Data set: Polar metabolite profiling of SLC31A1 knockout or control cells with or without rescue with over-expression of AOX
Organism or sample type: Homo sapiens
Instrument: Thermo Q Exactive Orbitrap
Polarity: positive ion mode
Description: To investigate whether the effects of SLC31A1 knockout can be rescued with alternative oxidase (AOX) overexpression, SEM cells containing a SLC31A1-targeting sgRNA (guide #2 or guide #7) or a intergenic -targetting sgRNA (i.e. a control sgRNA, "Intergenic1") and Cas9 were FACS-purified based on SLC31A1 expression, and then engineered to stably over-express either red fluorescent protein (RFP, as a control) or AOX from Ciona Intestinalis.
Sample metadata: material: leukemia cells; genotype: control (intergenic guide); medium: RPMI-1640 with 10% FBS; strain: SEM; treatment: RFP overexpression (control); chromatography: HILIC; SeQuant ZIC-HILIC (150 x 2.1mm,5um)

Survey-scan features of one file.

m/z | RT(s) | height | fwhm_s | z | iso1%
177.112 | 150 | 6.8e4 | 36 | - | -
331.001 | 150 | 3.3e4 | 14 | - | -
284.934 | 152 | 6.9e4 | 33 | - | -
155.045 | 152 | 4.3e4 | 36 | - | -
309.986 | 152 | 3.7e4 | 11 | - | -
268.960 | 153 | 2.8e5 | 33 | - | -
139.123 | 153 | 1.2e5 | 96 | - | -
222.053 | 153 | 5.5e4 | 30 | - | -
370.044 | 153 | 3.5e4 | 21 | - | -
165.048 | 153 | 3.4e4 | 23 | - | -
332.330 | 155 | 1.7e5 | 47 | 1 | 32
130.086 | 155 | 1.5e5 | 47 | - | -
297.107 | 155 | 6.0e4 | 33 | - | -
142.086 | 155 | 4.9e4 | 74 | - | -
132.102 | 155 | 4.0e4 | 66 | - | -
489.089 | 155 | 3.9e4 | 8 | - | -
139.087 | 156 | 1.4e5 | 35 | - | -
121.076 | 156 | 9.6e4 | 27 | - | -
181.026 | 156 | 7.8e4 | 27 | - | -
788.535 | 156 | 4.3e4 | 36 | - | -
173.128 | 156 | 3.8e4 | 23 | - | -
124.076 | 156 | 3.8e4 | 41 | - | -
148.060 | 156 | 3.5e4 | 17 | - | -
403.304 | 156 | 3.1e4 | 30 | - | -
366.074 | 158 | 9.2e4 | 32 | - | -
537.020 | 158 | 5.2e4 | 26 | - | -
156.102 | 158 | 5.0e4 | 68 | - | -
202.144 | 158 | 4.7e4 | 36 | - | -
814.552 | 158 | 4.5e4 | 11 | - | -
839.554 | 158 | 4.3e4 | 12 | - | -
882.599 | 158 | 4.1e4 | 11 | - | -
836.537 | 158 | 4.0e4 | 21 | - | -
251.047 | 158 | 4.0e4 | 33 | - | -
224.165 | 158 | 3.6e4 | 21 | - | -
731.537 | 159 | 6.0e4 | 35 | - | -
190.098 | 159 | 4.8e4 | 56 | - | -
870.988 | 159 | 4.7e4 | 12 | - | -
277.200 | 159 | 3.9e4 | 32 | - | -
162.009 | 159 | 3.4e4 | 20 | - | -
434.311 | 161 | 2.0e5 | 17 | 1 | 27
212.055 | 161 | 1.2e5 | 26 | - | -
446.991 | 161 | 9.6e4 | 15 | - | -
234.077 | 161 | 9.1e4 | 44 | - | -
468.973 | 161 | 9.0e4 | 41 | - | -
197.045 | 161 | 6.3e4 | 20 | - | -
89.059 | 161 | 6.1e4 | 57 | - | -
184.133 | 161 | 5.9e4 | 48 | - | -
103.955 | 161 | 5.3e4 | 26 | - | -
203.175 | 161 | 4.6e4 | 36 | - | -
233.915 | 161 | 4.1e4 | 11 | - | -
160.097 | 161 | 4.1e4 | 50 | - | -
354.335 | 161 | 3.8e4 | 32 | - | -
206.139 | 161 | 3.4e4 | 24 | - | -
538.520 | 161 | 3.3e4 | 6 | - | -
476.003 | 161 | 3.2e4 | 9 | - | -
475.073 | 162 | 1.0e5 | 20 | - | -
169.097 | 162 | 9.4e4 | 38 | - | -
355.063 | 162 | 8.3e4 | 47 | - | -
157.170 | 162 | 8.0e4 | 54 | - | -
228.087 | 162 | 6.7e4 | 47 | - | -
462.966 | 162 | 4.7e4 | 15 | - | -
400.253 | 162 | 4.1e4 | 18 | - | -
230.248 | 162 | 3.5e4 | 26 | - | -
396.197 | 162 | 3.4e4 | 12 | - | -
748.519 | 162 | 3.4e4 | 12 | - | -
826.662 | 162 | 3.2e4 | 18 | - | -
308.279 | 162 | 3.2e4 | 17 | - | -
401.070 | 162 | 3.1e4 | 15 | - | -
311.185 | 164 | 1.2e5 | 17 | - | -
100.076 | 164 | 6.8e4 | 57 | - | -
360.179 | 164 | 6.7e4 | 20 | - | -
140.071 | 164 | 4.2e4 | 41 | - | -
605.548 | 164 | 3.9e4 | 17 | - | -
810.673 | 164 | 3.2e4 | 15 | - | -
134.081 | 167 | 2.3e5 | 27 | - | -
168.123 | 167 | 2.0e5 | 35 | - | -
178.071 | 167 | 3.8e4 | 14 | - | -
273.060 | 168 | 1.2e5 | 24 | - | -
298.096 | 168 | 8.5e4 | 32 | - | -
157.134 | 168 | 4.3e4 | 53 | - | -
371.314 | 168 | 4.0e4 | 96 | - | -
522.355 | 168 | 3.5e4 | 12 | - | -
155.081 | 170 | 2.5e5 | 27 | - | -
208.154 | 170 | 1.8e5 | 38 | - | -
256.093 | 170 | 7.3e4 | 29 | - | -
266.075 | 170 | 5.4e4 | 32 | - | -
501.115 | 170 | 4.6e4 | 11 | - | -
90.055 | 170 | 4.5e4 | 23 | - | -
218.081 | 170 | 4.2e4 | 12 | - | -
193.002 | 170 | 2.9e4 | 11 | - | -
102.055 | 171 | 1.7e5 | 56 | - | -
142.123 | 171 | 9.2e4 | 30 | - | -
504.887 | 171 | 5.9e4 | 11 | - | -
207.159 | 171 | 3.7e4 | 17 | - | -
384.294 | 171 | 3.6e4 | 11 | - | -
248.078 | 171 | 3.0e4 | 12 | - | -
170.118 | 173 | 3.0e5 | 29 | 1 | 9
229.154 | 173 | 6.4e4 | 51 | - | -
154.044 | 173 | 4.4e4 | 69 | - | -
157.097 | 173 | 4.3e4 | 12 | - | -
349.109 | 173 | 4.2e4 | 23 | - | -
174.112 | 173 | 4.1e4 | 44 | - | -
198.076 | 175 | 9.4e4 | 32 | - | -
393.158 | 175 | 6.2e4 | 36 | - | -
167.093 | 175 | 4.9e4 | 27 | - | -
378.986 | 175 | 2.7e4 | 6 | - | -
498.879 | 176 | 2.3e5 | 23 | - | -
243.112 | 176 | 1.7e5 | 14 | - | -
188.128 | 176 | 1.2e5 | 29 | - | -
170.092 | 176 | 7.4e4 | 15 | - | -
352.131 | 176 | 4.5e4 | 14 | - | -
840.565 | 176 | 3.4e4 | 15 | - | -
250.063 | 176 | 3.1e4 | 9 | - | -
192.087 | 178 | 2.2e5 | 17 | - | -
204.087 | 178 | 1.6e5 | 41 | - | -
202.180 | 178 | 8.7e4 | 48 | - | -
472.914 | 178 | 7.7e4 | 11 | - | -
483.907 | 178 | 7.4e4 | 25 | - | -
500.875 | 178 | 6.2e4 | 14 | - | -
313.102 | 178 | 6.2e4 | 25 | - | -
325.102 | 178 | 3.3e4 | 16 | - | -
484.900 | 179 | 6.6e4 | 25 | - | -
294.116 | 179 | 3.7e4 | 35 | - | -
270.155 | 179 | 3.2e4 | 11 | - | -
218.102 | 181 | 1.5e5 | 32 | - | -
309.126 | 181 | 5.4e4 | 34 | - | -
124.112 | 181 | 4.6e4 | 33 | - | -
662.018 | 181 | 3.7e4 | 15 | - | -
253.128 | 181 | 3.4e4 | 14 | - | -
814.554 | 181 | 3.2e4 | 9 | - | -
474.008 | 182 | 2.9e5 | 19 | 1 | 22
910.845 | 182 | 2.0e5 | 19 | - | -
303.070 | 182 | 1.4e5 | 22 | - | -
327.034 | 182 | 6.6e4 | 24 | - | -
154.086 | 182 | 5.7e4 | 38 | - | -
97.101 | 182 | 5.6e4 | 12 | - | -
240.087 | 182 | 5.4e4 | 24 | - | -
704.517 | 182 | 3.6e4 | 21 | - | -
863.621 | 182 | 3.3e4 | 9 | - | -
308.279 | 182 | 2.5e4 | 10 | - | -
459.067 | 184 | 2.9e5 | 19 | - | -
894.845 | 184 | 1.9e5 | 16 | 1 | 48
188.092 | 184 | 1.5e5 | 57 | - | -
912.843 | 184 | 8.8e4 | 18 | - | -
123.040 | 184 | 4.8e4 | 53 | - | -
215.139 | 184 | 4.5e4 | 26 | - | -
864.638 | 184 | 3.3e4 | 19 | - | -
195.138 | 184 | 3.2e4 | 24 | - | -
900.854 | 185 | 7.1e4 | 13 | - | -
97.652 | 185 | 5.6e4 | 7 | - | -
167.107 | 185 | 4.4e4 | 51 | - | -
238.082 | 185 | 3.6e4 | 9 | - | -
548.010 | 187 | 9.1e4 | 21 | - | -
599.056 | 187 | 8.1e4 | 18 | - | -
797.581 | 187 | 4.3e4 | 25 | - | -
147.076 | 187 | 4.1e4 | 13 | - | -
240.152 | 187 | 3.8e4 | 46 | - | -
230.102 | 187 | 3.3e4 | 27 | - | -
246.170 | 188 | 1.1e5 | 27 | - | -
217.070 | 188 | 1.0e5 | 21 | - | -
896.843 | 188 | 9.8e4 | 15 | - | -
911.848 | 188 | 9.0e4 | 16 | - | -
156.065 | 188 | 8.5e4 | 34 | - | -
532.015 | 188 | 6.2e4 | 18 | - | -
501.114 | 188 | 4.4e4 | 7 | - | -
166.050 | 188 | 4.3e4 | 21 | - | -
203.062 | 188 | 4.0e4 | 78 | - | -
181.122 | 188 | 3.8e4 | 25 | - | -
163.148 | 188 | 3.4e4 | 28 | - | -
841.640 | 188 | 3.1e4 | 15 | - | -
905.889 | 190 | 2.5e5 | 18 | 1 | 34
311.073 | 190 | 2.1e5 | 10 | - | -
523.955 | 190 | 1.7e5 | 21 | 1 | 27
97.102 | 190 | 9.8e4 | 12 | - | -
158.081 | 190 | 6.1e4 | 95 | - | -
290.087 | 190 | 5.5e4 | 30 | - | -
313.175 | 190 | 4.8e4 | 71 | - | -
193.163 | 190 | 4.7e4 | 16 | - | -
522.356 | 190 | 4.1e4 | 10 | - | -
196.060 | 190 | 4.0e4 | 28 | - | -
277.200 | 190 | 3.7e4 | 25 | - | -
200.055 | 190 | 3.6e4 | 35 | - | -
403.303 | 190 | 3.5e4 | 210 | - | -
186.112 | 190 | 3.5e4 | 7 | - | -
491.959 | 190 | 3.1e4 | 9 | - | -
203.175 | 190 | 3.1e4 | 36 | - | -
322.294 | 190 | 3.0e4 | 13 | - | -
137.096 | 190 | 2.9e4 | 15 | - | -
139.050 | 191 | 1.4e5 | 22 | - | -
137.071 | 191 | 1.2e5 | 19 | - | -
239.175 | 191 | 1.1e5 | 37 | - | -
121.040 | 191 | 8.3e4 | 16 | - | -
422.976 | 191 | 5.8e4 | 21 | - | -
199.108 | 191 | 3.8e4 | 7 | - | -
101.071 | 193 | 2.6e5 | 22 | - | -
245.065 | 193 | 2.4e5 | 21 | - | -
214.071 | 193 | 1.7e5 | 21 | - | -
126.055 | 193 | 9.3e4 | 57 | - | -
385.048 | 193 | 5.9e4 | 16 | - | -
158.190 | 193 | 4.7e4 | 51 | - | -
252.109 | 193 | 4.5e4 | 15 | - | -
116.071 | 193 | 3.9e4 | 87 | - | -
234.133 | 193 | 3.6e4 | 30 | - | -
208.060 | 193 | 3.4e4 | 10 | - | -
482.404 | 193 | 3.4e4 | 103 | - | -
256.038 | 193 | 3.4e4 | 24 | - | -
169.049 | 193 | 3.1e4 | 13 | - | -
846.896 | 194 | 2.8e5 | 12 | 1 | 34
124.039 | 194 | 1.2e5 | 24 | - | -
149.071 | 194 | 1.2e5 | 71 | - | -
141.066 | 194 | 8.7e4 | 22 | - | -
214.091 | 194 | 6.3e4 | 110 | - | -
194.085 | 194 | 5.9e4 | 54 | - | -
187.060 | 194 | 5.8e4 | 43 | - | -
487.004 | 194 | 5.2e4 | 54 | - | -
195.076 | 194 | 5.0e4 | 57 | - | -
183.076 | 194 | 4.4e4 | 39 | - | -
446.231 | 194 | 4.0e4 | 10 | - | -
168.085 | 194 | 4.0e4 | 36 | - | -
222.097 | 194 | 3.3e4 | 6 | - | -
347.144 | 194 | 2.6e4 | 10 | - | -
446.002 | 195 | 9.3e4 | 13 | - | -
125.107 | 195 | 3.6e4 | 33 | - | -
152.071 | 197 | 2.5e5 | 16 | - | -
139.075 | 197 | 3.1e4 | 13 | - | -
178.035 | 197 | 2.8e4 | 7 | - | -
297.134 | 197 | 2.7e4 | 21 | - | -
239.066 | 198 | 1.8e5 | 22 | - | -
269.046 | 198 | 1.4e5 | 9 | - | -
131.034 | 198 | 1.4e5 | 13 | - | -
235.007 | 198 | 1.1e5 | 12 | - | -
111.493 | 198 | 4.6e4 | 65 | - | -
446.223 | 198 | 4.2e4 | 10 | - | -
182.066 | 198 | 4.0e4 | 7 | - | -
234.011 | 198 | 2.5e4 | 10 | - | -
213.098 | 200 | 9.2e4 | 72 | - | -
150.055 | 200 | 7.9e4 | 18 | - | -
134.060 | 200 | 5.0e4 | 16 | - | -
294.226 | 200 | 3.7e4 | 49 | - | -
359.108 | 200 | 3.5e4 | 21 | - | -
164.055 | 200 | 3.3e4 | 13 | - | -
731.602 | 200 | 3.0e4 | 9 | - | -
262.092 | 200 | 2.7e4 | 15 | - | -
381.019 | 201 | 5.4e4 | 27 | - | -
146.118 | 201 | 4.5e4 | 18 | - | -
375.091 | 201 | 4.5e4 | 28 | - | -
115.039 | 201 | 3.8e4 | 21 | - | -
187.180 | 201 | 2.7e4 | 15 | - | -
168.065 | 203 | 2.1e5 | 19 | - | -
445.944 | 203 | 2.0e5 | 65 | - | -
113.071 | 203 | 1.7e5 | 16 | - | -
326.253 | 203 | 3.9e4 | 49 | - | -
377.144 | 204 | 7.0e4 | 22 | - | -
127.087 | 204 | 4.9e4 | 30 | - | -
428.949 | 204 | 4.8e4 | 40 | - | -
226.075 | 204 | 4.4e4 | 21 | - | -
171.076 | 204 | 3.9e4 | 51 | - | -
237.196 | 204 | 3.9e4 | 37 | - | -
174.112 | 204 | 2.8e4 | 67 | - | -
536.166 | 206 | 2.9e4 | 100 | - | -
302.243 | 206 | 2.7e4 | 10 | - | -
411.943 | 207 | 9.2e4 | 68 | - | -
150.076 | 207 | 6.1e4 | 27 | - | -
193.163 | 207 | 2.9e4 | 18 | - | -
181.122 | 207 | 2.5e4 | 77 | - | -
151.087 | 207 | 2.5e4 | 12 | - | -
270.315 | 209 | 9.7e4 | 52 | - | -
412.935 | 209 | 7.5e4 | 67 | - | -
274.092 | 209 | 2.5e4 | 18 | - | -
445.725 | 210 | 4.9e4 | 25 | - | -
368.263 | 210 | 2.6e4 | 33 | - | -
208.060 | 210 | 2.5e4 | 22 | - | -
445.951 | 212 | 1.9e5 | 51 | - | -
449.967 | 212 | 1.6e5 | 61 | - | -
233.157 | 212 | 1.3e5 | 27 | - | -
457.302 | 212 | 3.1e4 | 24 | - | -
231.097 | 213 | 6.7e4 | 27 | - | -
199.027 | 213 | 3.9e4 | 19 | - | -
272.185 | 213 | 2.9e4 | 37 | - | -
230.066 | 215 | 3.7e4 | 22 | - | -
156.102 | 215 | 3.4e4 | 60 | - | -
256.227 | 215 | 2.9e4 | 24 | - | -
354.335 | 215 | 2.8e4 | 39 | - | -
135.102 | 215 | 2.8e4 | 51 | - | -
139.075 | 215 | 2.5e4 | 79 | - | -
213.087 | 216 | 1.0e5 | 61 | - | -
449.980 | 216 | 4.7e4 | 60 | - | -
90.547 | 216 | 2.9e4 | 25 | - | -
246.097 | 216 | 2.2e4 | 12 | - | -
215.055 | 216 | 2.1e4 | 15 | - | -
242.284 | 218 | 3.4e4 | 40 | - | -
230.248 | 218 | 3.3e4 | 45 | - | -
120.056 | 218 | 2.1e4 | 12 | - | -
260.076 | 219 | 2.2e4 | 21 | - | -
297.134 | 219 | 2.2e4 | 15 | - | -
172.060 | 221 | 1.5e5 | 28 | - | -
268.104 | 221 | 1.2e5 | 22 | - | -
150.112 | 221 | 9.6e4 | 15 | - | -
445.935 | 221 | 7.8e4 | 52 | - | -
446.027 | 221 | 4.4e4 | 27 | - | -
200.092 | 221 | 2.6e4 | 52 | - | -
172.141 | 221 | 2.6e4 | 9 | - | -
446.009 | 222 | 1.5e5 | 37 | - | -
450.972 | 222 | 3.1e4 | 39 | - | -
446.002 | 224 | 1.1e5 | 21 | - | -
446.018 | 224 | 7.4e4 | 52 | - | -
414.028 | 224 | 6.0e4 | 13 | - | -
179.081 | 224 | 5.3e4 | 18 | - | -
206.083 | 224 | 4.9e4 | 30 | - | -
270.097 | 224 | 4.0e4 | 24 | - | -
252.108 | 224 | 3.6e4 | 24 | - | -
159.113 | 224 | 3.3e4 | 106 | - | -
431.035 | 224 | 3.2e4 | 49 | - | -
186.149 | 224 | 2.6e4 | 48 | - | -
344.116 | 225 | 3.2e4 | 39 | - | -
154.050 | 225 | 2.7e4 | 40 | - | -
197.128 | 227 | 4.2e4 | 21 | - | -
136.076 | 227 | 3.1e4 | 10 | - | -
413.774 | 227 | 2.7e4 | 7 | - | -
143.154 | 227 | 2.5e4 | 19 | - | -
151.087 | 227 | 2.4e4 | 39 | - | -
202.144 | 227 | 2.2e4 | 9 | - | -
446.224 | 228 | 4.6e4 | 19 | - | -
112.039 | 228 | 3.7e4 | 40 | - | -
722.504 | 228 | 2.7e4 | 10 | - | -
384.294 | 228 | 2.6e4 | 62 | - | -
175.144 | 228 | 2.5e4 | 18 | - | -
166.086 | 228 | 2.2e4 | 13 | - | -
343.112 | 230 | 1.8e5 | 36 | - | -
502.004 | 230 | 3.9e4 | 19 | - | -
293.196 | 230 | 2.7e4 | 10 | - | -
394.351 | 230 | 2.2e4 | 22 | - | -
335.005 | 231 | 4.5e4 | 16 | - | -
162.076 | 234 | 1.2e5 | 58 | - | -
185.165 | 234 | 2.6e4 | 45 | - | -
446.220 | 234 | 2.2e4 | 13 | - | -
130.050 | 236 | 1.2e5 | 25 | - | -
338.341 | 236 | 4.3e4 | 70 | - | -
205.086 | 236 | 3.6e4 | 52 | - | -
208.016 | 236 | 2.2e4 | 7 | - | -
445.725 | 237 | 3.5e4 | 22 | - | -
215.102 | 237 | 3.0e4 | 49 | - | -
219.057 | 239 | 2.1e4 | 16 | - | -
157.097 | 240 | 5.6e4 | 30 | - | -
905.588 | 240 | 3.2e4 | 36 | - | -
90.547 | 240 | 2.9e4 | 15 | - | -
243.050 | 240 | 2.1e4 | 13 | - | -
445.926 | 242 | 3.1e4 | 10 | - | -
254.108 | 242 | 2.6e4 | 21 | - | -
837.609 | 242 | 2.3e4 | 43 | - | -
143.081 | 243 | 3.3e5 | 21 | 1 | 9
137.059 | 243 | 3.9e4 | 13 | - | -
252.189 | 243 | 2.6e4 | 28 | - | -
144.175 | 245 | 4.6e4 | 45 | - | -
244.081 | 245 | 3.5e4 | 68 | - | -
414.222 | 245 | 3.5e4 | 16 | - | -
210.134 | 245 | 3.1e4 | 19 | - | -
339.026 | 245 | 2.1e4 | 7 | - | -
148.060 | 246 | 2.0e5 | 9 | - | -
414.028 | 246 | 8.9e4 | 12 | - | -
173.092 | 246 | 3.5e4 | 28 | - | -
293.195 | 246 | 2.5e4 | 89 | - | -
89.995 | 248 | 2.0e5 | 13 | - | -
414.034 | 248 | 2.0e5 | 45 | - | -
286.091 | 248 | 1.1e5 | 36 | - | -
347.107 | 248 | 4.3e4 | 19 | - | -
262.201 | 248 | 3.5e4 | 30 | - | -
350.985 | 248 | 3.0e4 | 18 | - | -
795.602 | 248 | 2.5e4 | 36 | - | -
180.175 | 248 | 2.5e4 | 12 | - | -
322.294 | 248 | 2.4e4 | 62 | - | -
159.157 | 248 | 2.2e4 | 37 | - | -
403.004 | 249 | 4.0e4 | 28 | - | -
377.261 | 249 | 2.3e4 | 31 | - | -
278.086 | 249 | 2.2e4 | 15 | - | -
272.186 | 249 | 2.2e4 | 18 | - | -
274.092 | 251 | 5.4e4 | 19 | - | -
306.081 | 251 | 4.0e4 | 21 | - | -
115.070 | 252 | 4.6e4 | 15 | - | -
128.034 | 252 | 4.1e4 | 31 | - | -
769.585 | 252 | 2.9e4 | 21 | - | -
315.174 | 252 | 2.3e4 | 15 | - | -
239.128 | 254 | 3.0e4 | 73 | - | -
627.530 | 254 | 2.9e4 | 16 | - | -
90.547 | 254 | 2.7e4 | 18 | - | -
281.099 | 254 | 2.3e4 | 9 | - | -
218.139 | 255 | 1.1e5 | 25 | - | -
415.036 | 255 | 3.5e4 | 21 | - | -
256.081 | 255 | 3.4e4 | 24 | - | -
398.975 | 255 | 2.8e4 | 10 | - | -
150.128 | 255 | 2.5e4 | 10 | - | -
140.107 | 255 | 2.4e4 | 21 | - | -
172.141 | 255 | 2.1e4 | 27 | - | -
435.938 | 255 | 2.1e4 | 19 | - | -
413.787 | 257 | 5.0e4 | 22 | - | -
246.097 | 257 | 3.8e4 | 34 | - | -
241.155 | 258 | 9.6e4 | 42 | - | -
259.081 | 258 | 3.2e4 | 70 | - | -
315.051 | 258 | 3.1e4 | 15 | - | -
113.071 | 258 | 3.0e4 | 31 | - | -
